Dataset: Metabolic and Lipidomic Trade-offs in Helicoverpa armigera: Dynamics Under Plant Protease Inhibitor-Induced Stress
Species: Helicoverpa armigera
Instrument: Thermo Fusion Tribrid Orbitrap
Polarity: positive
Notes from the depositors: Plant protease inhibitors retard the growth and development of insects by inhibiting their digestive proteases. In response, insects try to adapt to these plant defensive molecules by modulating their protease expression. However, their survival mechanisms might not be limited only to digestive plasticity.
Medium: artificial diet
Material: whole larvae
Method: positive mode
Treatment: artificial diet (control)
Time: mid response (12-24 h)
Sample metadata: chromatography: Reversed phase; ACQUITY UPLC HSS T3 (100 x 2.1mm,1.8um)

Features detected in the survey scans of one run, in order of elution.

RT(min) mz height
9.32 645.4503 4.8e4
9.32 652.5521 4.7e4
9.35 644.5469 3.6e5
9.35 859.5342 1.8e5
9.35 833.5185 1.5e5
9.35 917.4404 1.5e5
9.35 900.5609 1.3e5
9.35 691.5635 1.3e5
9.35 855.5004 1.1e5
9.35 619.4808 1.1e5
9.35 885.4682 1.1e5
9.35 732.5183 1.0e5
9.35 609.5092 9.5e4
9.35 877.4829 8.1e4
9.35 760.5931 7.2e4
9.35 470.3842 7.1e4
9.35 971.4850 6.2e4
9.35 591.4809 5.6e4
9.35 627.5194 5.4e4
9.35 601.4446 5.0e4
9.35 564.4278 4.9e4
9.35 777.5844 4.2e4
9.38 822.5628 2.9e5
9.38 881.5162 2.2e5
9.38 631.4804 2.1e5
9.38 616.3720 1.2e5
9.38 990.6678 9.8e4
9.38 578.5128 6.3e4
9.38 665.4762 5.0e4
9.41 876.5606 1.1e6
9.41 368.3888 7.1e5
9.41 647.4866 3.9e5
9.41 642.5311 2.5e5
9.41 635.5250 2.2e5
9.41 726.5080 1.6e5
9.41 903.4983 1.1e5
9.41 653.5352 1.1e5
9.41 698.5936 8.9e4
9.41 581.4543 6.5e4
9.41 724.4913 6.2e4
9.41 678.5676 5.3e4
9.41 421.3291 5.3e4
9.44 774.5654 1.0e6
9.44 395.3885 6.9e5
9.44 661.5288 6.5e5
9.44 615.4992 3.2e5
9.44 691.4919 1.9e5
9.44 651.5400 1.4e5
9.44 720.5418 9.3e4
9.44 671.4674 8.9e4
9.44 482.5298 6.5e4
9.44 568.4577 5.4e4
9.44 683.5112 4.9e4
9.44 725.4966 4.7e4
9.44 379.2593 4.4e4
9.48 655.4919 8.6e5
9.48 621.4475 2.9e5
9.48 417.3705 2.0e5
9.48 697.5729 1.5e5
9.48 689.4348 1.3e5
9.48 419.3520 7.4e4
9.48 698.4762 7.0e4
9.48 825.4095 6.3e4
9.51 686.4762 6.3e5
9.51 622.5411 5.6e5
9.51 621.5202 5.4e5
9.51 691.5389 4.4e5
9.51 766.5390 4.2e5
9.51 596.5157 4.0e5
9.51 613.4832 2.4e5
9.51 615.4393 2.3e5
9.51 622.5049 1.7e5
9.51 949.4121 1.2e5
9.51 1175.9416 8.3e4
9.51 620.5090 6.4e4
9.51 312.1653 6.1e4
9.51 564.4625 5.9e4
9.51 638.5360 5.8e4
9.51 763.4980 5.5e4
9.51 572.4887 5.4e4
9.51 538.4469 4.9e4
9.51 815.5559 4.3e4
9.51 699.5972 4.3e4
9.54 695.5106 3.2e5
9.54 709.5739 2.0e5
9.54 627.4602 1.4e5
9.54 977.7494 7.7e4
9.54 758.4977 6.7e4
9.54 601.5238 6.1e4
9.54 341.3050 5.4e4
9.54 828.5548 4.7e4
9.57 661.5154 2.2e5
9.60 648.5204 9.9e5
9.60 762.5288 6.0e5
9.60 482.4936 3.6e5
9.60 614.5723 2.6e5
9.60 750.5053 2.4e5
9.60 818.5916 2.3e5
9.60 703.5391 2.2e5
9.60 759.5740 2.0e5
9.60 573.4885 1.8e5
9.60 806.4951 1.8e5
9.60 669.4499 1.8e5
9.60 613.6247 1.4e5
9.60 676.5358 1.2e5
9.60 767.4845 1.0e5
9.63 631.4927 9.6e5
9.63 788.5442 7.1e5
9.63 533.4569 3.8e5
9.63 405.2749 3.5e5
9.63 412.4150 2.5e5
9.63 684.4837 2.5e5
9.63 313.2738 2.1e5
9.63 793.4996 1.6e5
9.63 651.5305 1.6e5
9.63 511.3286 1.5e5
9.63 771.5182 1.4e5
9.63 644.4949 1.3e5
9.63 764.5813 1.3e5
9.63 362.9265 1.2e5
9.63 785.5451 1.2e5
9.63 595.4336 1.1e5
9.63 438.3792 1.1e5
9.66 784.5131 1.0e6
9.66 515.9621 3.6e5
9.66 509.0823 3.5e5
9.66 1045.9831 3.3e5
9.66 319.2844 3.2e5
9.66 782.5342 2.5e5
9.66 545.4178 2.5e5
9.66 707.4949 2.2e5
9.66 590.4774 2.1e5
9.66 447.1169 1.8e5
9.66 745.5024 1.7e5
9.66 615.5391 1.5e5
9.66 577.3670 1.4e5
9.66 281.2476 1.3e5
9.66 611.4659 1.2e5
9.66 681.4843 1.2e5
9.69 712.4918 1.0e6
9.69 762.5078 9.9e5
9.69 512.4695 5.8e5
9.69 512.5467 4.6e5
9.69 733.5112 4.5e5
9.69 784.4910 1.5e5
9.69 540.4623 1.5e5
9.69 734.6051 1.4e5
9.69 467.3016 1.2e5
9.69 757.4222 1.2e5
9.69 452.3948 1.1e5
9.69 734.4738 8.8e4
9.69 580.4921 7.1e4
9.69 293.2475 6.9e4
9.72 801.4990 1.5e5
9.75 657.5077 5.7e5
9.75 613.4448 5.1e5
9.75 516.4407 2.3e5
9.75 623.5445 1.6e5
9.78 716.5237 8.9e5
9.78 608.4892 6.1e5
9.78 573.4493 5.6e5
9.78 784.5866 5.1e5
9.78 699.5447 4.4e5
9.78 605.4757 3.5e5
9.78 652.5518 3.5e5
9.78 918.4470 3.2e5
9.78 619.4918 2.4e5
9.78 603.4606 2.0e5
9.78 824.5793 1.8e5
9.78 547.4734 1.4e5
9.78 844.5091 1.4e5
9.78 542.4780 1.3e5
9.78 613.4230 1.2e5
9.78 584.4901 1.2e5
9.78 720.5416 1.2e5
9.78 366.3733 1.1e5
9.78 449.3606 9.8e4
9.78 444.4048 9.7e4
9.81 942.8493 6.3e5
9.81 277.2163 4.4e5
9.81 427.3784 4.3e5
9.81 677.5339 4.1e5
9.81 850.4588 4.1e5
9.81 738.4687 3.2e5
9.81 598.5047 3.0e5
9.81 620.5258 2.9e5
9.81 475.3896 2.7e5
9.81 772.5508 2.7e5
9.81 512.4633 2.3e5
9.81 655.4780 2.2e5
9.81 680.4812 2.0e5
9.81 804.6015 1.6e5
9.81 751.5087 1.4e5
9.81 557.4562 1.4e5
9.81 309.2424 7.6e4
9.84 447.3471 9.8e5
9.84 469.3288 3.4e5
9.84 700.5192 3.1e5
9.84 672.5774 2.4e5
9.84 565.4831 1.9e5
